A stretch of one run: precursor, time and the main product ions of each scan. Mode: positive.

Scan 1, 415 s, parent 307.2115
peak_mz;Abundance
307.2141;100
286.9177;19
239.1241;17
305.1612;16
171.0204;15
264.7814;13
191.1833;12
155.0191;12
290.2191;11
223.1200;11
291.2566;11
161.9964;10
237.9707;10
245.9777;9

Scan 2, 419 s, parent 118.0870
peak_mz;Abundance
118.0878;100
98.9235;18
97.9915;13

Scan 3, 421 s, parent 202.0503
peak_mz;Abundance
202.0509;100
179.9768;22
159.9123;20
159.9682;18
161.0984;18
107.0890;16
155.9759;15
177.9652;15
177.9828;11

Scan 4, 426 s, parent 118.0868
peak_mz;Abundance
118.0893;100
108.9461;14
82.8454;11

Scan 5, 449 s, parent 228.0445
peak_mz;Abundance
228.0408;100
138.1193;20
199.0056;18
212.1292;17

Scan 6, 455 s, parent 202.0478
peak_mz;Abundance
202.0515;100
185.1252;19
115.9635;18
161.9197;17

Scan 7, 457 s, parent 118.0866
peak_mz;Abundance
118.0867;100
118.1213;16
118.2216;6

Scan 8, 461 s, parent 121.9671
peak_mz;Abundance
121.9659;100
103.9566;15
112.9652;4
113.9432;3
107.9464;3

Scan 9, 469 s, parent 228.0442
peak_mz;Abundance
228.0437;100
193.1506;15
200.9749;12
177.9559;11

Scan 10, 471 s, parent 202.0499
peak_mz;Abundance
202.0479;100
117.9214;14

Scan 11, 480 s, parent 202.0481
peak_mz;Abundance
202.0497;100
200.9781;12
202.1167;9
202.1449;9
201.0739;5

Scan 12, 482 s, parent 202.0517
peak_mz;Abundance
87.0363;100
174.0928;87
197.9992;56
179.0346;14

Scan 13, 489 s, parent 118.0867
peak_mz;Abundance
118.0864;100
104.4375;16
98.9492;12

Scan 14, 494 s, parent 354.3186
peak_mz;Abundance
331.3035;100
313.2983;34
97.0522;24
176.0292;22
90.9811;20
121.0607;20
217.1888;18
285.0183;17
149.0811;16
349.3211;14
179.0169;14
295.2797;13
177.1314;12
332.2833;12

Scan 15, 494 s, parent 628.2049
peak_mz;Abundance
371.1023;100
223.0646;56
355.0728;46
445.1284;44
372.1064;34
285.0121;33
299.0540;24
373.0954;21
225.0537;16
286.0089;15
446.1267;15
356.0717;14
341.0211;12
361.0200;11

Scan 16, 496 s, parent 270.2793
peak_mz;Abundance
270.2803;100
270.2251;13
270.1669;12

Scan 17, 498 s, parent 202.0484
peak_mz;Abundance
202.0502;100
178.9563;30

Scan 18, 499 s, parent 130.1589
peak_mz;Abundance
130.1570;100
121.9652;51
121.9060;9
123.0817;7

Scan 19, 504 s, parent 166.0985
peak_mz;Abundance
166.0993;100
137.1343;15

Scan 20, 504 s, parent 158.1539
peak_mz;Abundance
158.1542;100
158.0881;39
157.0834;37

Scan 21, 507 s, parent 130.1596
peak_mz;Abundance
130.1574;100
121.9660;54

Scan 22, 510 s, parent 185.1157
peak_mz;Abundance
185.1129;100
163.9879;22
125.0149;21

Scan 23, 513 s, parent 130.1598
peak_mz;Abundance
130.1588;100
121.9643;43
116.9429;6
121.9421;5

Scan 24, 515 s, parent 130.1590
peak_mz;Abundance
121.9672;100
130.1602;79
107.9520;9

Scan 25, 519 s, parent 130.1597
peak_mz;Abundance
130.1598;100
121.9666;80

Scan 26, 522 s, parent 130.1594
peak_mz;Abundance
121.9676;100
130.1613;51
86.1018;8
121.9334;7

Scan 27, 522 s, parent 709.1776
peak_mz;Abundance
707.1608;100
302.0573;30
375.1123;22
373.1100;18
430.0909;18
87.0412;17
357.0726;16
446.1242;16
381.7810;16
301.0557;15
448.1055;14
227.0189;14
373.2130;13
225.0605;13

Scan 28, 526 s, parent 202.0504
peak_mz;Abundance
202.0471;100
201.0839;15
200.9879;14

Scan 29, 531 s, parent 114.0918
peak_mz;Abundance
114.0924;100
113.0769;16
113.9751;10

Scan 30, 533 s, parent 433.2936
peak_mz;Abundance
431.2624;100
229.0009;84
213.0048;68
216.9745;48
178.9994;47
233.0059;47
158.9722;43
173.1404;42
353.9428;42
251.0257;39
199.9860;35
194.9988;35
293.1191;33
200.8774;33

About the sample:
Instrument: maXis
Study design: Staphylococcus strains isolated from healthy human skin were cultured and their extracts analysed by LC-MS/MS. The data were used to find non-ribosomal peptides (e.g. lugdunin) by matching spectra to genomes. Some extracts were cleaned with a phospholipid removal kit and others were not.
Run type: blank
Study: Staphylococcus healthy skin isolates
MassIVE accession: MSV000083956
